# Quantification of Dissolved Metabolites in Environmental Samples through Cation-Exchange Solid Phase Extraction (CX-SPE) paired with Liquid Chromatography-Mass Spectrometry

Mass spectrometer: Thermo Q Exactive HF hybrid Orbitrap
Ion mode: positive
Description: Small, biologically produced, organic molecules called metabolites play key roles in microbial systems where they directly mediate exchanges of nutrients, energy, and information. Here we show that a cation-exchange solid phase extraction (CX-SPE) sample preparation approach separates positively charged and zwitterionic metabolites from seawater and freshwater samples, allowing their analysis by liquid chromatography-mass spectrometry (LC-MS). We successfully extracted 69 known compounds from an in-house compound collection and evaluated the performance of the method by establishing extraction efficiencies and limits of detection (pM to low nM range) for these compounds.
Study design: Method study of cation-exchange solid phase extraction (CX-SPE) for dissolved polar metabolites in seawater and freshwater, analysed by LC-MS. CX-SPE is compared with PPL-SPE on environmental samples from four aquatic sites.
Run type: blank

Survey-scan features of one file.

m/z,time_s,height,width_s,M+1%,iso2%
88.051,146,2.7e4,25,-,-
407.051,146,2.7e4,18,-,-
346.010,146,2.5e4,10,-,-
297.160,146,2.1e4,29,-,-
253.192,148,4.9e4,33,-,-
212.033,149,1.1e5,40,-,-
61.062,150,2.5e4,49,-,-
139.095,150,2.3e4,8,-,-
264.160,151,1.7e4,11,-,-
150.113,152,2.9e4,33,-,-
131.082,152,2.3e4,9,-,-
344.228,153,2.1e4,5,-,-
73.066,153,4.1e4,67,-,-
439.211,153,2.1e4,8,-,-
91.051,154,3.8e4,65,-,-
192.069,154,3.4e4,50,-,-
110.097,154,2.8e4,67,-,-
324.077,155,2.1e4,7,-,-
227.750,155,2.0e4,14,-,-
89.072,156,1.4e5,24,-,-
421.234,156,2.0e4,10,-,-
149.117,156,1.8e4,9,-,-
243.134,156,1.8e4,7,-,-
78.956,157,2.2e4,21,-,-
191.129,157,2.1e4,9,-,-
411.261,158,2.5e4,15,-,-
100.087,159,2.4e4,22,-,-
256.059,160,6.4e4,38,-,-
188.001,160,4.1e4,29,-,-
222.076,160,4.1e4,28,-,-
212.899,160,3.2e4,37,-,-
294.033,160,3.2e4,34,-,-
540.535,160,2.4e4,15,-,-
256.155,160,2.2e4,5,-,-
680.480,160,2.1e4,9,-,-
225.123,160,1.9e4,6,-,-
261.160,160,1.9e4,12,-,-
217.107,160,1.6e4,8,-,-
97.065,161,2.3e4,27,-,-
114.067,161,2.2e4,19,-,-
300.202,161,1.9e4,8,-,-
190.108,162,8.3e4,46,-,-
209.013,162,1.8e4,12,-,-
153.077,162,1.7e4,6,-,-
67.030,164,2.2e4,7,-,-
134.071,165,1.9e4,7,-,-
80.949,166,4.4e4,37,-,-
179.118,166,2.5e4,27,-,-
308.197,166,1.8e4,13,-,-
116.107,167,1.3e5,17,-,-
162.055,167,3.4e4,22,-,-
155.087,167,3.2e4,160,-,-
148.112,167,2.7e4,21,-,-
195.088,167,2.6e4,10,-,-
302.223,167,2.2e4,17,-,-
266.139,167,2.0e4,8,-,-
421.234,167,2.0e4,9,-,-
204.066,167,1.7e4,7,-,-
96.056,168,7.2e4,10,-,-
106.066,168,2.6e4,14,-,-
117.103,168,2.6e4,43,-,-
137.071,168,2.3e4,14,-,-
244.118,168,2.3e4,9,-,-
161.096,168,1.8e4,15,-,-
230.118,168,1.8e4,10,-,-
105.070,168,1.7e4,11,-,-
120.056,169,3.5e4,27,-,-
120.081,169,3.2e4,35,-,-
121.029,169,3.1e4,31,-,-
294.207,169,2.7e4,16,-,-
229.199,169,2.1e4,18,-,-
398.125,169,2.1e4,15,-,-
245.079,169,1.9e4,7,-,-
150.055,169,2.9e4,5,-,-
70.041,169,2.1e4,7,-,-
167.154,169,1.8e4,6,-,-
126.078,170,3.2e4,94,-,-
278.212,170,2.3e4,21,-,-
86.097,170,2.2e4,13,-,-
141.066,170,2.2e4,11,-,-
300.202,170,2.1e4,7,-,-
151.012,172,6.2e4,16,-,-
79.042,172,3.8e4,280,-,-
156.138,172,1.9e4,5,-,-
464.993,173,6.3e4,13,-,-
232.062,173,4.8e4,29,-,-
444.867,173,3.5e4,6,-,-
418.019,173,2.5e4,16,-,-
371.229,173,2.2e4,6,-,-
149.014,174,1.4e5,14,-,-
372.961,174,1.0e5,13,-,-
254.938,174,1.0e5,7,-,-
324.846,174,9.7e4,6,-,-
399.972,174,8.5e4,14,-,-
341.872,174,8.1e4,6,-,-
269.966,174,7.7e4,7,-,-
103.956,174,7.5e4,11,-,-
416.021,174,7.2e4,14,-,-
322.848,174,6.8e4,7,-,-
398.994,174,6.1e4,12,-,-
517.949,174,4.8e4,8,-,-
140.071,174,4.6e4,50,-,-
191.018,174,4.0e4,18,-,-
443.032,174,3.7e4,20,-,-
105.954,174,3.7e4,13,-,-
277.953,174,3.5e4,6,-,-
680.995,174,3.2e4,9,-,-
504.918,174,3.0e4,6,-,-
400.992,174,2.9e4,4,-,-
134.097,174,2.2e4,13,-,-
359.966,174,2.1e4,5,-,-
244.118,174,2.1e4,21,-,-
215.035,174,2.0e4,8,-,-
237.911,175,1.4e5,7,-,-
500.922,175,1.3e5,7,-,-
181.034,175,1.1e5,9,-,-
502.921,175,1.1e5,7,-,-
189.020,175,8.7e4,12,-,-
267.968,175,6.8e4,7,-,-
339.874,175,5.4e4,6,-,-
442.869,175,4.5e4,9,-,-
384.979,175,4.4e4,17,-,-
519.947,175,4.0e4,6,-,-
315.044,175,3.1e4,8,-,-
512.504,175,3.0e4,33,-,-
93.035,175,2.8e4,34,-,-
620.943,175,2.7e4,6,-,-
411.260,175,2.3e4,12,-,-
97.040,176,1.4e5,16,-,-
106.053,176,9.7e4,547,-,-
466.991,176,5.1e4,16,-,-
152.949,176,3.1e4,6,-,-
678.997,177,6.6e4,21,-,-
357.968,177,4.2e4,23,-,-
457.030,177,3.2e4,11,-,-
220.170,177,2.1e4,9,-,-
173.092,177,1.9e4,14,-,-
207.926,178,3.6e4,8,-,-
277.155,178,2.1e4,7,-,-
184.097,178,2.1e4,7,-,-
178.986,179,2.7e4,55,-,-
209.013,179,2.1e4,5,-,-
180.989,180,1.4e5,7,-,-
397.032,180,1.0e5,10,-,-
232.096,180,8.2e4,7,-,-
460.270,180,4.6e4,142,-,-
334.033,180,4.6e4,6,-,-
449.338,180,4.3e4,170,-,-
381.239,180,4.2e4,11,-,-
324.077,180,3.3e4,72,-,-
339.265,180,3.1e4,189,-,-
294.134,180,3.0e4,24,-,-
154.098,180,2.7e4,7,-,-
280.170,180,2.7e4,6,-,-
195.088,180,2.6e4,10,-,-
358.234,180,2.5e4,12,-,-
255.207,180,2.3e4,7,-,-
105.045,181,1.4e5,59,-,-
245.091,181,8.1e4,7,-,-
190.050,181,7.5e4,418,-,-
341.104,181,7.0e4,84,-,-
586.138,181,6.2e4,10,-,-
226.971,181,6.1e4,8,-,-
722.510,181,4.3e4,67,-,-
316.176,181,3.4e4,66,-,-
559.988,181,3.2e4,7,-,-
301.203,181,2.9e4,18,-,-
229.126,181,2.8e4,35,-,-
192.102,181,2.7e4,23,-,-
158.097,181,2.6e4,40,-,-
222.149,181,2.5e4,8,-,-
308.197,181,2.4e4,6,-,-
278.139,181,2.4e4,10,-,-
294.207,181,2.3e4,6,-,-
207.113,181,1.9e4,7,-,-
272.102,182,7.5e4,10,-,-
145.105,182,4.0e4,26,-,-
101.108,182,3.8e4,44,-,-
411.261,182,3.0e4,154,-,-
315.218,182,2.8e4,158,-,-
213.160,182,2.8e4,21,-,-
100.087,182,2.1e4,10,-,-
398.265,182,2.1e4,8,-,-
132.056,182,2.0e4,7,-,-
429.279,183,6.2e4,40,-,-
608.121,183,5.2e4,14,-,-
148.097,183,3.0e4,26,-,-
421.234,183,2.6e4,24,-,-
234.186,183,1.9e4,9,-,-
126.086,184,3.2e4,275,-,-
156.139,184,2.3e4,29,-,-
172.097,184,2.0e4,7,-,-
163.087,184,2.0e4,8,-,-
128.071,185,3.2e4,36,-,-
302.223,185,2.5e4,25,-,-
371.229,185,2.5e4,7,-,-
251.055,186,2.5e4,27,-,-
313.144,186,2.1e4,11,-,-
281.186,187,2.9e4,65,-,-
137.071,187,2.6e4,52,-,-
216.124,187,2.4e4,11,-,-
207.124,187,2.0e4,12,-,-
131.076,188,6.4e4,16,-,-
216.066,188,3.3e4,13,-,-
226.122,188,2.4e4,12,-,-
237.123,188,2.4e4,18,-,-
238.144,188,2.3e4,23,-,-
86.097,188,1.8e4,8,-,-
149.060,188,1.7e4,8,-,-
175.039,189,9.5e4,11,-,-
186.222,189,4.0e4,313,-,-
202.155,189,3.4e4,31,-,-
209.102,189,3.2e4,21,-,-
475.298,189,3.0e4,31,-,-
174.055,189,3.0e4,17,-,-
139.098,189,2.4e4,8,-,-
256.155,189,2.2e4,17,-,-
300.202,189,2.0e4,13,-,-
156.113,190,4.6e4,31,-,-
190.098,190,3.7e4,27,-,-
280.170,190,2.1e4,7,-,-
127.021,191,6.7e4,16,-,-
80.949,191,4.6e4,126,-,-
147.055,191,2.2e4,12,-,-
407.050,192,2.6e4,30,-,-
314.180,192,2.3e4,10,-,-
277.155,192,2.3e4,6,-,-
506.206,192,2.2e4,12,-,-
244.154,192,2.1e4,6,-,-
238.097,193,5.2e4,8,-,-
303.109,193,4.0e4,42,-,-
141.066,193,3.5e4,28,-,-
167.118,193,2.1e4,24,-,-
155.082,194,3.0e4,45,-,-
218.139,194,2.7e4,24,-,-
227.184,194,1.8e4,8,-,-
188.128,195,1.1e5,41,-,-
156.066,195,8.8e4,19,-,-
431.385,195,4.9e4,93,-,-
391.190,195,3.1e4,21,-,-
120.066,195,2.7e4,39,-,-
540.535,195,2.6e4,10,-,-
117.066,195,2.1e4,11,-,-
167.154,195,2.1e4,6,-,-
344.228,195,2.0e4,8,-,-
240.179,196,8.9e4,28,-,-
172.153,196,2.9e4,218,-,-
288.207,196,2.8e4,11,-,-
398.126,196,2.5e4,11,-,-
254.160,196,2.3e4,15,-,-
406.203,196,2.1e4,10,-,-
154.098,197,2.5e4,19,-,-
88.051,197,2.2e4,22,-,-
222.149,197,2.1e4,9,-,-
207.124,197,2.0e4,5,-,-
331.187,197,1.7e4,8,-,-
467.147,199,3.0e4,120,-,-
461.139,199,2.1e4,7,-,-
286.202,199,2.0e4,14,-,-
218.211,199,1.9e4,8,-,-
96.058,199,2.5e4,41,-,-
175.098,199,2.2e4,47,-,-
148.112,199,2.0e4,9,-,-
163.087,199,1.8e4,5,-,-
279.159,200,2.4e4,39,-,-
225.123,200,2.2e4,13,-,-
266.139,200,2.2e4,26,-,-
234.186,200,1.7e4,4,-,-
161.096,201,2.4e4,10,-,-
124.112,201,2.3e4,22,-,-
150.092,201,2.2e4,35,-,-
67.030,201,2.2e4,16,-,-
280.155,201,2.0e4,6,-,-
183.113,201,2.0e4,11,-,-
445.384,202,5.2e4,199,-,-
215.103,202,2.3e4,24,-,-
220.170,202,2.2e4,18,-,-
246.134,202,2.1e4,6,-,-
127.050,203,2.5e4,9,-,-
141.102,203,2.1e4,15,-,-
102.067,203,1.9e4,9,-,-
253.128,204,2.3e4,10,-,-
164.071,204,1.9e4,6,-,-
158.081,205,3.0e4,45,-,-
224.100,206,2.8e4,19,-,-
277.155,206,2.2e4,8,-,-
406.204,206,1.9e4,8,-,-
192.069,207,2.6e4,7,-,-
131.082,207,2.2e4,24,-,-
191.129,207,1.8e4,8,-,-
150.113,208,1.4e5,16,-,-
120.056,208,3.4e4,17,-,-
141.114,208,2.0e4,22,-,-
132.056,208,2.0e4,9,-,-
86.097,208,1.9e4,8,-,-
206.081,209,4.8e4,55,-,-
346.155,209,3.4e4,14,-,-
217.107,209,2.2e4,44,-,-
173.071,209,1.7e4,8,-,-
310.046,210,7.5e4,193,-,-
178.058,210,3.2e4,143,-,-
246.079,210,2.9e4,20,-,-
78.956,210,2.5e4,27,-,-
436.343,210,2.3e4,6,-,-
176.092,210,2.2e4,15,-,-
112.062,211,5.5e4,13,-,-
144.081,211,2.8e4,24,-,-
158.097,211,2.7e4,72,-,-
141.102,211,2.4e4,8,-,-
300.145,211,1.9e4,11,-,-
313.996,212,3.6e4,240,-,-
313.144,212,2.7e4,9,-,-
105.034,212,1.9e4,16,-,-
410.374,212,1.8e4,10,-,-
272.970,213,1.3e5,267,-,-
207.018,213,6.3e4,303,-,-
178.086,213,4.8e4,48,-,-
242.139,213,2.8e4,61,-,-
224.092,213,2.5e4,23,-,-
186.113,213,2.1e4,11,-,-
230.118,213,1.9e4,16,-,-
187.079,214,7.4e4,39,-,-
275.278,214,3.6e4,325,-,-
207.113,214,3.2e4,49,-,-
134.071,214,3.1e4,163,-,-
179.118,214,2.8e4,203,-,-
288.145,214,2.4e4,41,-,-
301.202,214,2.0e4,7,-,-
432.238,215,5.3e4,264,-,-
117.103,215,2.7e4,31,-,-
407.051,215,2.6e4,7,-,-
167.093,215,2.4e4,38,-,-
246.134,215,2.3e4,14,-,-
184.097,215,2.0e4,12,-,-
144.138,216,4.3e4,146,-,-
244.154,216,2.3e4,25,-,-
225.123,216,2.3e4,10,-,-
238.144,216,2.2e4,20,-,-
151.012,216,2.2e4,8,-,-
121.040,216,9.0e4,33,-,-
93.045,216,6.7e4,261,-,-
102.067,216,2.7e4,16,-,-
167.082,216,2.3e4,10,-,-
302.223,216,2.2e4,8,-,-
213.160,216,2.1e4,23,-,-
398.126,217,2.6e4,10,-,-
153.102,217,2.6e4,63,-,-
346.010,217,1.9e4,8,-,-
163.123,217,1.9e4,7,-,-
216.114,218,2.6e4,16,-,-
167.155,218,1.7e4,12,-,-
209.129,219,4.2e4,51,-,-
236.129,219,2.5e4,41,-,-
88.051,219,2.3e4,18,-,-
381.239,219,2.2e4,36,-,-
170.100,220,1.3e5,14,-,-
139.050,220,9.1e4,42,-,-
182.970,220,3.6e4,10,-,-
371.092,220,3.1e4,230,-,-
318.123,220,2.7e4,9,-,-
308.197,220,2.0e4,31,-,-
120.066,220,2.0e4,8,-,-
282.030,221,5.5e4,197,-,-
189.095,221,5.4e4,30,-,-
68.050,221,3.5e4,224,-,-
110.080,221,2.6e4,49,-,-
97.085,222,3.4e4,17,-,-
512.504,223,2.4e4,19,-,-
251.055,223,2.2e4,9,-,-
139.098,223,2.1e4,29,-,-
78.956,223,2.0e4,5,-,-
86.097,223,1.9e4,8,-,-
479.119,224,5.6e4,13,-,-
250.107,225,2.5e4,5,-,-
302.223,225,2.4e4,5,-,-
244.064,225,2.1e4,10,-,-
416.021,225,2.0e4,9,-,-
227.110,225,1.9e4,5,-,-
215.110,226,1.5e5,57,-,-
172.091,226,1.4e5,9,-,-
126.055,226,6.3e4,16,-,-
197.983,226,4.6e4,4,-,-
173.100,226,3.2e4,5,-,-
226.122,226,2.6e4,54,-,-
216.095,226,2.5e4,9,-,-
216.124,226,2.5e4,71,-,-
109.102,226,2.2e4,66,-,-
150.055,226,2.1e4,7,-,-
91.042,226,1.7e4,9,-,-
213.094,227,1.4e5,16,-,-
154.080,227,1.2e5,9,-,-
232.166,227,3.7e4,28,-,-
168.066,227,3.3e4,53,-,-
150.092,227,2.6e4,13,-,-
167.093,227,2.5e4,8,-,-
246.243,228,4.3e4,222,-,-
485.064,228,4.3e4,6,-,-
323.077,228,2.3e4,24,-,-
273.976,229,6.0e4,4,-,-
346.118,229,5.7e4,5,-,-
